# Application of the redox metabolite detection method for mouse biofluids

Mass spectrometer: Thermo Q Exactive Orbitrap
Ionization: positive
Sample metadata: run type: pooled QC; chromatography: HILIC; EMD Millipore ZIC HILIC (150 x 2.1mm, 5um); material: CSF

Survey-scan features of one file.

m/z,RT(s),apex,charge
236.112,179,4.1e4,-
685.614,179,2.8e4,-
279.180,179,2.5e4,-
241.154,180,4.7e4,-
228.048,180,4.4e4,-
837.770,180,3.8e4,-
186.149,180,3.7e4,-
933.862,180,3.0e4,-
295.201,180,3.0e4,-
880.825,180,3.0e4,-
149.013,182,1.0e5,-
417.021,182,8.2e4,-
140.118,182,4.0e4,-
809.740,182,3.7e4,-
111.055,182,3.3e4,-
890.813,182,3.2e4,-
863.785,182,2.7e4,-
153.127,182,2.4e4,-
449.366,183,1.0e5,-
159.029,183,9.6e4,-
233.914,183,9.2e4,-
235.913,183,8.7e4,-
417.039,183,8.7e4,-
360.977,183,5.9e4,-
230.140,183,4.7e4,-
820.737,183,4.4e4,-
121.966,183,4.3e4,-
151.012,183,4.0e4,-
712.643,183,3.9e4,-
834.752,183,3.9e4,-
601.522,183,3.8e4,-
404.235,183,3.2e4,-
322.258,183,3.1e4,-
782.721,183,2.9e4,-
242.284,183,2.9e4,-
853.800,183,2.8e4,-
346.310,183,2.8e4,-
137.071,185,1.0e5,-
143.045,185,4.8e4,-
792.705,185,3.1e4,-
865.802,185,2.9e4,-
105.954,185,2.9e4,-
358.979,186,1.0e5,-
103.955,186,7.9e4,-
471.104,186,5.8e4,-
657.584,186,2.8e4,-
504.887,188,1.0e5,-
156.065,188,8.6e4,-
176.055,188,4.4e4,-
118.086,188,4.2e4,-
285.200,188,3.6e4,-
143.107,188,3.6e4,-
455.178,188,3.6e4,-
473.102,188,3.4e4,-
256.175,188,3.3e4,-
205.137,188,3.1e4,-
177.055,188,3.1e4,-
759.220,188,2.4e4,-
425.364,188,2.4e4,-
159.040,189,1.0e5,-
201.087,189,5.5e4,-
449.293,189,4.3e4,-
358.200,189,4.1e4,-
188.128,189,3.9e4,-
123.117,189,3.6e4,-
378.357,189,3.4e4,-
600.467,189,3.0e4,-
185.055,189,3.0e4,-
821.739,189,2.6e4,-
90.055,191,1.1e5,-
628.549,191,6.3e4,-
200.055,191,5.7e4,-
79.021,191,3.8e4,-
143.040,191,3.7e4,-
220.081,191,3.2e4,-
825.771,191,3.0e4,-
738.659,191,2.6e4,-
170.117,192,8.6e4,-
251.175,192,4.3e4,-
190.050,192,3.6e4,-
340.123,192,3.5e4,-
277.237,192,2.7e4,-
172.060,194,3.5e4,-
190.144,194,3.5e4,-
710.627,194,2.6e4,-
183.102,194,2.5e4,-
265.190,195,5.5e4,-
498.879,195,5.5e4,-
208.191,195,4.3e4,-
758.219,195,3.9e4,-
177.066,195,3.1e4,-
682.596,195,3.1e4,-
349.123,195,2.9e4,-
271.092,195,2.9e4,-
268.175,197,9.8e4,-
136.039,197,7.1e4,-
922.839,197,4.1e4,-
488.889,197,3.9e4,-
233.185,197,3.5e4,-
665.465,197,3.3e4,-
